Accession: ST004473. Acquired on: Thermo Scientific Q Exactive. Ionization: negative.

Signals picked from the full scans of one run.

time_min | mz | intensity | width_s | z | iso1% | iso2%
17.56 | 797.042 | 4.2e6 | 11 | - | - | -
17.56 | 533.992 | 2.3e6 | 12 | 1 | 13 | -
17.56 | 387.270 | 1.1e6 | 8 | - | - | -
17.56 | 604.014 | 7.3e5 | 11 | 2 | 46 | -
17.56 | 884.956 | 6.9e5 | 20 | - | - | -
17.56 | 347.020 | 6.7e5 | 25 | - | - | -
17.56 | 967.967 | 5.2e5 | 12 | - | - | -
17.56 | 469.355 | 5.0e5 | 8 | - | - | -
17.57 | 143.021 | 7.2e6 | 30 | - | - | -
17.57 | 658.001 | 2.4e6 | 15 | - | - | -
17.57 | 575.997 | 2.4e6 | 19 | - | - | -
17.57 | 985.008 | 1.6e6 | 12 | 1 | 36 | -
17.57 | 657.498 | 1.2e6 | 12 | 1 | 16 | -
17.57 | 860.995 | 9.6e5 | 15 | - | - | -
17.57 | 635.041 | 8.2e5 | 12 | - | - | -
17.57 | 833.484 | 7.9e5 | 10 | - | - | -
17.57 | 554.490 | 6.0e5 | 7 | - | - | -
17.57 | 471.008 | 5.5e5 | 22 | - | - | -
17.57 | 804.463 | 5.0e5 | 13 | - | - | -
17.57 | 955.987 | 4.9e5 | 8 | 2 | 88 | -
17.57 | 927.968 | 4.7e5 | 15 | - | - | -
17.58 | 509.021 | 1.1e7 | 21 | - | - | -
17.58 | 696.989 | 2.9e6 | 21 | - | - | -
17.58 | 668.977 | 2.7e6 | 16 | 2 | 40 | -
17.58 | 545.972 | 2.4e6 | 21 | - | - | -
17.58 | 709.979 | 2.2e6 | 15 | 1 | 22 | -
17.58 | 471.034 | 1.8e6 | 15 | 1 | 16 | -
17.58 | 594.990 | 1.8e6 | 16 | - | - | -
17.58 | 493.994 | 1.8e6 | 24 | - | - | -
17.58 | 778.993 | 1.7e6 | 18 | - | - | -
17.58 | 565.969 | 1.5e6 | 20 | - | - | -
17.58 | 647.972 | 1.3e6 | 16 | - | - | -
17.58 | 862.004 | 9.8e5 | 8 | - | - | -
17.58 | 688.974 | 8.5e5 | 16 | - | - | -
17.58 | 524.967 | 8.3e5 | 25 | 2 | 40 | -
17.58 | 792.483 | 8.3e5 | 11 | - | - | -
17.58 | 676.993 | 6.5e5 | 9 | - | - | -
17.58 | 722.460 | 6.3e5 | 12 | - | - | -
17.58 | 505.473 | 5.7e5 | 20 | - | - | -
17.58 | 429.023 | 5.5e5 | 18 | - | - | -
17.58 | 645.517 | 5.5e5 | 7 | - | - | -
17.58 | 845.465 | 5.4e5 | 11 | - | - | -
17.58 | 938.946 | 5.1e5 | 7 | - | - | -
17.59 | 140.963 | 1.1e7 | 4 | 1 | 4 | -
17.59 | 802.953 | 7.6e5 | 21 | - | - | -
17.59 | 610.970 | 6.0e5 | 21 | - | - | -
17.59 | 640.458 | 4.8e5 | 5 | - | - | -
17.59 | 223.127 | 1.0e6 | 4 | - | - | -
17.59 | 387.272 | 5.3e5 | 4 | - | - | -
17.60 | 141.071 | 8.9e6 | 7 | - | - | -
17.61 | 720.950 | 6.4e5 | 26 | - | - | -
17.61 | 100.010 | 5.4e5 | 46 | - | - | -
17.61 | 704.919 | 4.9e5 | 6 | - | - | -
17.61 | 618.951 | 4.8e5 | 2 | - | - | -
17.62 | 181.009 | 2.6e7 | 39 | - | - | -
17.62 | 450.980 | 4.3e6 | 31 | - | - | -
17.62 | 516.951 | 2.2e6 | 6 | 1 | 8 | -
17.62 | 360.990 | 1.3e6 | 7 | 1 | 10 | -
17.62 | 576.973 | 8.4e5 | 29 | 1 | 13 | -
17.62 | 426.961 | 8.0e5 | 7 | - | - | -
17.63 | 368.977 | 4.9e6 | 8 | - | - | -
17.63 | 434.948 | 1.9e6 | 6 | 1 | 10 | -
17.63 | 344.958 | 8.2e5 | 7 | - | - | -
17.63 | 278.986 | 8.0e5 | 7 | - | - | -
17.63 | 556.944 | 6.5e5 | 7 | - | - | -
17.63 | 622.916 | 5.9e5 | 5 | - | - | -
17.63 | 540.912 | 5.1e5 | 5 | - | - | -
17.64 | 156.991 | 5.8e6 | 11 | 1 | 5 | 8
17.64 | 474.941 | 5.6e5 | 6 | - | - | -
17.65 | 99.006 | 1.9e7 | 48 | - | - | -
17.65 | 140.964 | 6.6e6 | 6 | - | - | -
17.65 | 172.958 | 1.4e6 | 3 | - | - | -
17.65 | 154.947 | 6.4e5 | 4 | - | - | -
17.66 | 246.981 | 1.8e7 | 10 | 1 | 5 | 1
17.67 | 286.974 | 5.7e6 | 8 | 1 | 6 | -
17.67 | 282.958 | 3.3e6 | 39 | - | - | -
17.67 | 352.946 | 2.7e6 | 7 | 1 | 7 | -
17.67 | 262.955 | 1.0e6 | 8 | - | - | -
17.67 | 392.938 | 7.7e5 | 7 | 1 | 10 | -
17.67 | 304.940 | 6.0e5 | 8 | - | - | -
17.67 | 244.963 | 6.0e5 | 8 | - | - | -
17.67 | 131.082 | 4.7e5 | 5 | - | - | -
17.67 | 302.948 | 4.6e5 | 6 | - | - | -
17.68 | 310.935 | 1.4e6 | 7 | - | - | -
17.69 | 204.970 | 7.2e6 | 10 | 1 | 3 | 1
17.69 | 270.942 | 2.6e6 | 8 | 1 | 4 | 2
17.69 | 176.984 | 1.8e6 | 19 | 1 | 3 | -
17.69 | 100.985 | 5.6e5 | 22 | - | - | -
17.69 | 258.987 | 4.8e5 | 13 | - | - | -
17.70 | 140.963 | 3.4e6 | 3 | 1 | 3 | -
17.70 | 260.976 | 2.1e6 | 46 | 1 | 5 | -
17.70 | 200.955 | 7.6e5 | 18 | - | - | -
17.70 | 376.907 | 5.4e5 | 9 | - | - | -
17.70 | 240.947 | 4.7e5 | 13 | - | - | -
17.71 | 178.973 | 4.7e6 | 29 | - | - | -
17.71 | 162.960 | 2.1e6 | 12 | - | - | -
17.71 | 294.904 | 4.7e5 | 7 | - | - | -
17.72 | 188.939 | 7.8e5 | 12 | - | - | -
17.73 | 228.932 | 1.2e6 | 10 | - | - | -
17.75 | 142.996 | 1.2e6 | 5 | 1 | 5 | -
17.83 | 140.964 | 1.3e6 | 4 | - | - | -
17.84 | 106.041 | 5.9e5 | 10 | - | - | -
17.87 | 140.963 | 1.4e6 | 11 | - | - | -
17.97 | 140.963 | 8.2e5 | 5 | - | - | -
17.98 | 146.966 | 2.2e6 | 36 | - | - | -
18.08 | 140.964 | 5.6e5 | 7 | - | - | -
18.12 | 145.098 | 2.2e7 | 22 | 1 | 0 | -
18.12 | 227.101 | 1.9e6 | 19 | - | - | -
18.12 | 154.062 | 1.7e6 | 35 | 1 | 7 | -
18.12 | 146.101 | 1.5e6 | 21 | 1 | 3 | -
18.12 | 141.071 | 5.2e5 | 6 | - | - | -
18.13 | 140.963 | 4.9e5 | 4 | - | - | -
18.14 | 173.104 | 1.1e7 | 25 | 1 | 7 | 1
18.14 | 255.107 | 8.8e5 | 20 | 1 | 7 | -
18.19 | 131.083 | 3.6e6 | 26 | 1 | 6 | -
